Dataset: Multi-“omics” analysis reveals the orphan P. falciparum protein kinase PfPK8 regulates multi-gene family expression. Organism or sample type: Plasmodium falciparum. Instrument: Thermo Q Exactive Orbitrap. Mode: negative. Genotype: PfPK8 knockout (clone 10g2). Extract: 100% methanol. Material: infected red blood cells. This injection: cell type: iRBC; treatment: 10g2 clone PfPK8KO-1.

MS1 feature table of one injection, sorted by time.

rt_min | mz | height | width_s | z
9.87 | 93.973 | 2.0e5 | 8 | -
9.87 | 155.010 | 1.7e5 | 5 | -
9.87 | 357.090 | 1.3e5 | 15 | -
9.87 | 99.045 | 6.8e4 | 26 | -
9.89 | 185.106 | 1.8e5 | 21 | -
9.89 | 239.062 | 1.6e5 | 4 | -
9.89 | 112.978 | 1.5e5 | 10 | -
9.89 | 863.568 | 1.2e5 | 5 | -
9.90 | 691.431 | 2.8e5 | 48 | -
9.90 | 152.018 | 6.5e4 | 7 | -
9.90 | 103.999 | 6.2e4 | 9 | -
9.92 | 237.045 | 3.9e5 | 6 | -
9.92 | 717.530 | 5.7e4 | 8 | -
9.93 | 237.144 | 2.6e5 | 5 | -
9.95 | 475.135 | 2.1e5 | 8 | -
9.95 | 475.264 | 1.9e5 | 8 | -
9.95 | 399.250 | 1.5e5 | 7 | -
9.95 | 745.560 | 6.7e4 | 36 | -
9.95 | 421.220 | 6.1e4 | 13 | -
9.96 | 143.071 | 1.2e5 | 7 | -
9.96 | 398.204 | 1.1e5 | 8 | -
9.96 | 115.040 | 1.0e5 | 7 | -
9.96 | 237.002 | 6.9e4 | 7 | -
9.96 | 105.936 | 6.3e4 | 20 | -
9.98 | 129.039 | 3.1e5 | 17 | -
9.98 | 103.015 | 1.2e5 | 6 | -
9.99 | 93.973 | 1.8e5 | 10 | -
9.99 | 128.032 | 6.3e4 | 6 | -
10.01 | 238.120 | 2.8e5 | 4 | -
10.04 | 114.056 | 1.8e5 | 8 | -
10.04 | 219.176 | 1.1e5 | 24 | -
10.06 | 136.040 | 1.3e5 | 10 | -
10.06 | 226.164 | 1.2e5 | 10 | -
10.06 | 119.050 | 1.1e5 | 13 | -
10.06 | 332.147 | 6.1e4 | 14 | -
10.07 | 475.118 | 2.6e5 | 3 | -
10.07 | 112.977 | 1.7e5 | 6 | -
10.07 | 94.980 | 1.6e5 | 7 | -
10.07 | 100.986 | 1.3e5 | 5 | -
10.07 | 241.217 | 1.2e5 | 7 | -
10.07 | 499.170 | 1.2e5 | 8 | -
10.07 | 173.045 | 6.0e4 | 11 | -
10.07 | 161.046 | 5.2e4 | 11 | -
10.09 | 279.234 | 6.8e4 | 15 | -
10.10 | 486.196 | 1.8e5 | 12 | -
10.10 | 863.569 | 5.6e4 | 8 | -
10.12 | 136.029 | 1.2e5 | 10 | -
10.12 | 386.236 | 1.1e5 | 19 | -
10.13 | 475.262 | 2.3e5 | 8 | -
10.16 | 121.030 | 1.5e5 | 11 | -
10.18 | 238.115 | 2.7e5 | 4 | -
10.18 | 364.819 | 1.4e5 | 10 | -
10.21 | 607.350 | 5.1e4 | 8 | -
10.23 | 123.902 | 5.0e5 | 64 | -
10.23 | 547.734 | 2.4e5 | 19 | 2
10.23 | 144.067 | 1.8e5 | 6 | -
10.23 | 716.525 | 1.6e5 | 8 | -
10.26 | 1192.490 | 1.3e5 | 5 | -
10.27 | 176.002 | 5.2e4 | 6 | -
10.30 | 215.104 | 1.8e5 | 20 | -
10.32 | 126.020 | 2.3e5 | 16 | -
10.32 | 91.040 | 1.6e5 | 7 | -
10.32 | 384.144 | 1.4e5 | 26 | -
10.33 | 112.994 | 1.1e5 | 10 | -
10.33 | 382.130 | 7.1e4 | 18 | -
10.37 | 125.900 | 2.8e5 | 58 | -
10.37 | 1189.988 | 1.9e5 | 8 | -
10.38 | 93.973 | 3.0e5 | 14 | -
10.41 | 237.182 | 2.0e5 | 7 | -
10.41 | 382.173 | 1.0e5 | 11 | -
10.43 | 471.176 | 1.3e5 | 22 | -
10.43 | 112.980 | 1.0e5 | 12 | -
10.44 | 106.981 | 1.1e5 | 15 | -
10.50 | 241.091 | 2.9e5 | 15 | -
10.52 | 417.199 | 2.9e5 | 14 | -
10.52 | 112.990 | 1.3e5 | 21 | -
10.53 | 93.973 | 4.2e5 | 14 | -
10.53 | 136.007 | 3.9e5 | 12 | -
10.53 | 112.982 | 1.6e5 | 14 | -
10.56 | 448.180 | 1.1e5 | 6 | -
10.58 | 441.167 | 2.7e5 | 11 | -
10.58 | 479.187 | 2.3e5 | 15 | -
10.59 | 284.268 | 2.3e5 | 401 | -
10.61 | 118.799 | 7.6e4 | 5 | -
10.62 | 236.996 | 2.2e5 | 5 | -
10.64 | 1189.989 | 2.9e5 | 7 | -
10.70 | 233.155 | 1.8e5 | 205 | -
10.70 | 143.108 | 1.7e5 | 111 | -
10.72 | 91.022 | 7.1e4 | 94 | -
10.73 | 352.064 | 6.3e4 | 11 | -
10.75 | 735.271 | 3.6e5 | 9 | 1
10.75 | 513.146 | 2.8e5 | 12 | -
10.75 | 335.069 | 1.2e5 | 9 | -
10.75 | 419.171 | 1.1e5 | 11 | -
10.75 | 112.994 | 9.2e4 | 8 | -
10.75 | 185.105 | 6.9e4 | 33 | -
10.75 | 751.245 | 6.6e4 | 4 | -
10.75 | 608.336 | 6.1e4 | 10 | -
10.75 | 463.259 | 5.5e4 | 7 | -
10.75 | 483.214 | 5.1e4 | 11 | -
10.76 | 609.317 | 1.4e5 | 9 | -
10.76 | 637.350 | 6.7e4 | 8 | -
10.78 | 471.177 | 3.3e5 | 12 | 1
10.78 | 497.227 | 2.2e5 | 12 | 1
10.78 | 275.047 | 2.0e5 | 12 | -
10.78 | 623.333 | 1.9e5 | 12 | 1
10.78 | 743.271 | 7.9e4 | 6 | 1
10.78 | 570.245 | 7.1e4 | 7 | -
10.78 | 495.249 | 6.8e4 | 7 | -
10.78 | 373.173 | 6.7e4 | 15 | -
10.78 | 692.432 | 6.1e4 | 7 | -
10.78 | 757.252 | 6.0e4 | 4 | -
10.78 | 515.144 | 5.1e4 | 9 | -
10.78 | 742.542 | 5.0e4 | 10 | -
10.78 | 171.066 | 4.9e4 | 54 | -
10.80 | 448.180 | 2.8e5 | 12 | 1
10.80 | 658.264 | 1.6e5 | 9 | 1
10.80 | 554.251 | 1.4e5 | 11 | 1
10.80 | 676.335 | 1.2e5 | 14 | 1
10.80 | 512.204 | 1.1e5 | 8 | -
10.80 | 513.209 | 9.0e4 | 14 | -
10.80 | 607.350 | 6.7e4 | 13 | -
10.80 | 563.215 | 6.6e4 | 7 | -
10.80 | 257.058 | 5.7e4 | 7 | -
10.80 | 568.265 | 5.5e4 | 7 | -
10.80 | 101.736 | 5.2e4 | 15 | -
10.81 | 505.172 | 2.9e5 | 10 | 1
10.81 | 130.077 | 2.4e5 | 4 | -
10.81 | 113.036 | 9.7e4 | 14 | -
10.81 | 519.154 | 6.0e4 | 6 | -
10.81 | 214.145 | 5.4e4 | 93 | -
10.81 | 297.244 | 5.2e4 | 7 | -
10.83 | 130.101 | 1.1e5 | 11 | -
10.84 | 420.164 | 2.9e5 | 15 | 1
10.84 | 330.168 | 1.2e5 | 14 | -
10.84 | 299.066 | 8.0e4 | 19 | -
10.86 | 157.026 | 4.7e5 | 16 | 1
10.86 | 399.250 | 2.0e5 | 77 | 1
10.86 | 112.993 | 1.5e5 | 20 | -
10.86 | 716.526 | 1.3e5 | 92 | -
10.86 | 274.104 | 1.2e5 | 15 | -
10.86 | 289.056 | 8.6e4 | 11 | -
10.86 | 527.154 | 7.4e4 | 9 | -
10.86 | 461.204 | 7.4e4 | 14 | -
10.86 | 789.548 | 5.0e4 | 19 | -
10.88 | 316.152 | 5.0e5 | 15 | 1
10.88 | 129.092 | 9.2e4 | 108 | -
10.88 | 642.254 | 8.2e4 | 15 | -
10.88 | 105.936 | 6.9e4 | 75 | -
10.88 | 227.140 | 5.6e4 | 68 | -
10.89 | 228.099 | 5.5e4 | 12 | -
10.91 | 679.504 | 8.0e4 | 79 | -
10.91 | 675.267 | 5.6e4 | 19 | -
10.92 | 190.583 | 2.3e5 | 18 | -
10.92 | 213.161 | 1.7e5 | 84 | -
10.92 | 279.099 | 1.3e5 | 17 | -
10.92 | 279.233 | 8.1e4 | 108 | -
10.92 | 426.137 | 7.0e4 | 18 | -
10.92 | 229.156 | 6.9e4 | 78 | -
10.94 | 544.290 | 6.9e4 | 17 | 1
10.94 | 364.163 | 5.6e4 | 16 | -
10.96 | 404.156 | 3.1e5 | 15 | 1
10.96 | 219.099 | 2.2e5 | 29 | -
10.96 | 765.354 | 5.8e4 | 13 | 1
10.96 | 87.045 | 5.5e4 | 35 | -
10.98 | 187.098 | 1.5e5 | 54 | -
10.98 | 112.997 | 7.2e4 | 13 | -
10.98 | 382.121 | 5.8e4 | 9 | -
10.98 | 593.262 | 5.0e4 | 12 | -
10.99 | 112.977 | 1.4e5 | 15 | -
10.99 | 420.130 | 8.7e4 | 17 | -
11.01 | 103.015 | 8.3e4 | 90 | -
11.04 | 562.119 | 7.3e4 | 15 | -
11.04 | 99.045 | 6.7e4 | 100 | -
11.06 | 159.078 | 2.6e5 | 13 | -
11.06 | 112.977 | 1.4e5 | 7 | -
11.06 | 745.559 | 8.2e4 | 119 | -
11.06 | 361.136 | 5.7e4 | 19 | -
11.07 | 246.119 | 5.6e4 | 15 | -
11.09 | 459.150 | 5.3e4 | 16 | -
11.11 | 267.096 | 6.8e4 | 17 | -
11.13 | 227.104 | 1.6e5 | 16 | -
11.13 | 396.189 | 1.1e5 | 17 | 1
11.13 | 293.115 | 9.7e4 | 19 | -
11.13 | 152.996 | 9.2e4 | 19 | -
11.13 | 167.058 | 7.2e4 | 76 | -
11.13 | 717.530 | 5.9e4 | 82 | -
11.14 | 744.555 | 1.9e5 | 135 | -
11.14 | 570.243 | 6.3e4 | 18 | 1
11.14 | 112.999 | 5.1e4 | 11 | -
11.17 | 116.960 | 1.5e5 | 81 | -
11.17 | 165.570 | 1.4e5 | 15 | 2
11.19 | 189.088 | 3.5e5 | 16 | -
11.19 | 784.151 | 2.3e5 | 17 | 1
11.21 | 296.137 | 3.5e5 | 17 | -
11.21 | 423.153 | 1.5e5 | 16 | 1
11.21 | 206.047 | 7.4e4 | 77 | -
11.23 | 354.129 | 1.4e5 | 18 | 1
11.24 | 112.994 | 1.6e5 | 14 | -
11.24 | 226.165 | 1.2e5 | 84 | -
11.24 | 144.976 | 1.2e5 | 81 | -
11.24 | 215.093 | 6.3e4 | 13 | -
11.24 | 211.145 | 5.0e4 | 47 | -
11.28 | 130.051 | 6.6e4 | 41 | -
11.28 | 122.976 | 5.6e4 | 54 | -
11.29 | 452.332 | 4.2e5 | 79 | 1
11.29 | 242.078 | 7.6e4 | 18 | -
11.33 | 516.331 | 5.5e4 | 43 | -
11.34 | 513.211 | 3.0e5 | 16 | 1
11.34 | 241.156 | 2.1e5 | 84 | -
11.34 | 143.083 | 2.0e5 | 84 | -
11.34 | 269.076 | 1.2e5 | 15 | -
11.34 | 369.251 | 1.1e5 | 81 | -
11.34 | 193.072 | 9.0e4 | 88 | -
11.34 | 637.430 | 6.0e4 | 16 | -
11.36 | 130.078 | 1.2e5 | 8 | -
11.36 | 130.101 | 9.0e4 | 6 | -
11.36 | 127.897 | 6.1e4 | 45 | -
11.36 | 185.075 | 5.6e4 | 6 | -
11.38 | 255.110 | 7.7e4 | 21 | -
11.39 | 207.075 | 1.6e5 | 15 | 1
11.39 | 417.163 | 7.4e4 | 15 | 1
11.39 | 247.068 | 5.9e4 | 13 | -
11.41 | 89.025 | 2.8e5 | 7 | -
11.41 | 112.994 | 1.5e5 | 10 | -
11.41 | 672.337 | 1.0e5 | 15 | 1
11.41 | 251.065 | 9.3e4 | 15 | -
11.43 | 112.979 | 1.3e5 | 15 | -
11.43 | 893.609 | 1.0e5 | 16 | -
11.43 | 423.186 | 9.8e4 | 11 | 1
11.43 | 397.221 | 5.5e4 | 13 | -
11.46 | 281.076 | 6.2e4 | 19 | -
11.48 | 353.158 | 3.8e5 | 15 | 1
11.48 | 171.078 | 1.8e5 | 18 | -
11.48 | 426.191 | 6.9e4 | 17 | -
11.48 | 302.136 | 6.3e4 | 30 | -
11.48 | 894.612 | 5.3e4 | 22 | 1
11.48 | 453.199 | 4.9e4 | 15 | -
11.49 | 260.089 | 4.7e5 | 15 | 1
11.49 | 667.440 | 9.5e4 | 17 | 1
11.49 | 459.221 | 5.7e4 | 11 | -
11.51 | 469.205 | 8.6e4 | 17 | 1
11.51 | 411.166 | 5.8e4 | 11 | -
11.54 | 89.024 | 2.9e5 | 8 | -
11.54 | 653.331 | 1.3e5 | 22 | 1
11.54 | 105.019 | 8.4e4 | 28 | -
11.54 | 116.929 | 7.3e4 | 79 | -
11.54 | 441.176 | 5.9e4 | 12 | -
11.56 | 534.197 | 1.5e5 | 16 | 1
11.56 | 112.977 | 1.4e5 | 34 | -
11.56 | 203.090 | 5.6e4 | 15 | -
11.56 | 203.062 | 5.4e4 | 10 | -
11.58 | 414.171 | 1.3e5 | 16 | -
11.59 | 429.155 | 1.1e5 | 11 | 1
11.59 | 407.173 | 7.0e4 | 12 | -
11.59 | 281.031 | 5.3e4 | 16 | -
11.61 | 225.065 | 4.8e5 | 16 | 1
11.61 | 444.210 | 2.0e5 | 17 | -
11.63 | 177.041 | 1.8e5 | 34 | -
11.63 | 562.119 | 8.4e4 | 15 | -
11.63 | 112.992 | 7.6e4 | 9 | -
11.66 | 245.114 | 3.0e5 | 20 | 1
11.66 | 265.057 | 9.0e4 | 15 | -
11.67 | 241.039 | 1.4e5 | 17 | -
11.67 | 389.168 | 1.1e5 | 18 | 1
11.69 | 473.311 | 5.0e4 | 51 | -
11.71 | 216.099 | 8.9e4 | 18 | -
11.71 | 575.294 | 6.6e4 | 18 | -
11.74 | 152.019 | 8.9e4 | 49 | -
11.76 | 496.216 | 1.0e5 | 18 | 1
11.78 | 306.049 | 1.4e5 | 49 | -
11.78 | 119.050 | 5.3e4 | 90 | -
11.79 | 892.407 | 3.3e5 | 13 | 1
11.79 | 253.087 | 2.5e5 | 18 | 1
11.79 | 112.977 | 1.6e5 | 19 | -
11.79 | 296.797 | 1.5e5 | 15 | 3
11.81 | 445.700 | 1.9e5 | 14 | 2
11.81 | 914.388 | 5.8e4 | 13 | -
11.81 | 393.164 | 5.4e4 | 15 | -
11.81 | 204.913 | 5.3e4 | 26 | -
11.81 | 202.083 | 5.3e4 | 24 | -
11.83 | 246.109 | 1.0e5 | 20 | -
11.83 | 855.365 | 9.1e4 | 16 | 1
11.83 | 350.103 | 5.2e4 | 13 | -
11.84 | 617.356 | 7.0e4 | 46 | -
11.84 | 250.037 | 5.8e4 | 30 | -
11.84 | 427.178 | 5.4e4 | 15 | 2
11.86 | 181.072 | 3.5e5 | 73 | -
11.86 | 110.036 | 1.5e5 | 12 | -
11.86 | 173.082 | 1.2e5 | 18 | -
11.86 | 247.081 | 9.6e4 | 15 | -
11.86 | 264.060 | 9.5e4 | 12 | -
11.86 | 122.968 | 9.4e4 | 71 | -
11.86 | 358.649 | 8.6e4 | 14 | -
11.88 | 378.098 | 3.8e5 | 15 | 1
11.88 | 718.306 | 2.6e5 | 15 | 1
11.90 | 160.950 | 8.0e4 | 82 | -
11.90 | 243.063 | 7.3e4 | 12 | -
11.91 | 188.545 | 7.1e4 | 11 | -
11.93 | 168.050 | 6.6e4 | 82 | -
11.94 | 287.052 | 4.2e5 | 14 | 1
11.96 | 337.104 | 1.6e5 | 14 | 1
11.96 | 233.066 | 1.2e5 | 20 | -
11.98 | 100.986 | 2.8e5 | 82 | -
11.98 | 112.994 | 1.7e5 | 15 | -
11.98 | 378.134 | 9.0e4 | 14 | 1
11.98 | 347.121 | 5.2e4 | 16 | -
11.99 | 188.939 | 5.3e4 | 25 | -
11.99 | 729.343 | 5.1e4 | 17 | -
12.01 | 89.024 | 2.9e5 | 11 | -
12.03 | 359.157 | 2.3e5 | 22 | 1
12.03 | 166.023 | 1.2e5 | 91 | -
12.05 | 145.062 | 2.8e5 | 18 | 1
12.10 | 112.998 | 7.0e4 | 22 | -
12.11 | 92.928 | 1.4e5 | 5 | -
12.11 | 254.698 | 6.2e4 | 14 | 2
12.15 | 808.119 | 2.4e5 | 13 | 1
12.15 | 169.834 | 7.4e4 | 21 | -
12.16 | 531.255 | 1.4e5 | 17 | -
12.16 | 160.842 | 1.2e5 | 5 | -
12.18 | 504.211 | 2.1e5 | 16 | 1
12.18 | 403.556 | 1.5e5 | 12 | -
12.20 | 307.040 | 5.5e4 | 48 | -
12.22 | 112.994 | 1.9e5 | 15 | -
12.22 | 112.975 | 1.4e5 | 20 | -
12.23 | 245.114 | 3.3e5 | 19 | -
12.23 | 89.024 | 2.9e5 | 12 | -
12.23 | 211.002 | 1.8e5 | 15 | -
12.25 | 92.928 | 3.7e5 | 8 | -
12.26 | 160.842 | 2.2e5 | 4 | -
12.26 | 201.802 | 2.0e5 | 9 | -
12.26 | 162.839 | 1.9e5 | 8 | -
12.26 | 177.845 | 1.8e5 | 9 | -
12.26 | 533.254 | 1.6e5 | 15 | 1
12.26 | 757.424 | 1.4e5 | 15 | 1
12.26 | 179.842 | 1.3e5 | 9 | -
12.26 | 193.816 | 6.9e4 | 9 | -
12.28 | 241.095 | 2.6e5 | 18 | -
12.28 | 216.099 | 1.8e5 | 14 | -
12.28 | 759.423 | 1.7e5 | 14 | 1
12.28 | 303.933 | 7.8e4 | 15 | -
12.28 | 405.109 | 7.6e4 | 12 | -
12.28 | 167.837 | 5.6e4 | 16 | -
12.30 | 490.306 | 3.7e5 | 60 | -
12.30 | 186.019 | 3.5e5 | 15 | -
12.30 | 370.235 | 2.2e5 | 53 | -
12.30 | 98.974 | 1.4e5 | 11 | -
12.30 | 142.917 | 9.1e4 | 19 | -
12.30 | 301.936 | 7.1e4 | 15 | -
12.30 | 286.188 | 6.4e4 | 18 | -
12.30 | 201.077 | 5.7e4 | 26 | -
12.31 | 94.925 | 3.3e5 | 13 | -
12.31 | 290.088 | 1.8e5 | 21 | 1
12.33 | 716.474 | 5.0e5 | 51 | 1
12.33 | 256.060 | 1.6e5 | 18 | -
12.33 | 188.016 | 1.1e5 | 15 | -
12.33 | 642.347 | 9.1e4 | 11 | -
12.33 | 140.919 | 7.6e4 | 21 | -
12.33 | 223.992 | 5.8e4 | 12 | -
12.35 | 483.319 | 5.8e4 | 30 | -
12.36 | 258.056 | 5.2e4 | 17 | -
12.36 | 519.296 | 5.2e4 | 11 | -
12.38 | 299.136 | 2.8e5 | 15 | -
12.38 | 335.113 | 1.5e5 | 12 | -
12.38 | 96.959 | 1.2e5 | 17 | -
12.38 | 221.994 | 7.9e4 | 13 | -
12.38 | 247.047 | 6.8e4 | 12 | -
12.38 | 154.928 | 5.0e4 | 20 | -
12.39 | 435.227 | 3.2e5 | 40 | -
12.39 | 134.895 | 2.7e5 | 48 | -
12.39 | 166.046 | 9.8e4 | 10 | -
12.39 | 138.875 | 8.9e4 | 21 | -
12.39 | 400.130 | 7.3e4 | 11 | -
12.39 | 120.046 | 6.4e4 | 12 | -
12.39 | 337.110 | 6.0e4 | 11 | -
12.41 | 303.084 | 2.4e5 | 19 | 1
12.41 | 164.048 | 2.2e5 | 12 | -
12.41 | 303.002 | 1.7e5 | 15 | -
12.41 | 161.046 | 1.4e5 | 21 | -
12.41 | 462.140 | 1.3e5 | 12 | -
12.41 | 244.119 | 1.1e5 | 36 | -
12.41 | 207.054 | 9.4e4 | 12 | -
12.41 | 491.308 | 8.8e4 | 31 | -
12.41 | 265.132 | 8.3e4 | 36 | -
12.41 | 243.135 | 8.2e4 | 26 | -
12.41 | 399.189 | 7.6e4 | 12 | -
12.41 | 312.086 | 6.7e4 | 13 | -
12.41 | 416.179 | 5.8e4 | 15 | -
12.41 | 344.040 | 5.5e4 | 6 | -
12.41 | 940.646 | 5.5e4 | 14 | -
12.41 | 356.219 | 5.4e4 | 15 | -
12.41 | 338.112 | 5.2e4 | 11 | -
12.41 | 290.053 | 5.0e4 | 15 | -
12.42 | 253.086 | 4.9e5 | 14 | 1
12.42 | 261.138 | 4.9e5 | 42 | 1
12.42 | 426.163 | 3.9e5 | 12 | -
12.42 | 421.211 | 3.9e5 | 44 | 1
12.42 | 293.176 | 3.3e5 | 214 | -
12.42 | 257.151 | 3.2e5 | 46 | -
12.42 | 277.132 | 2.0e5 | 37 | -
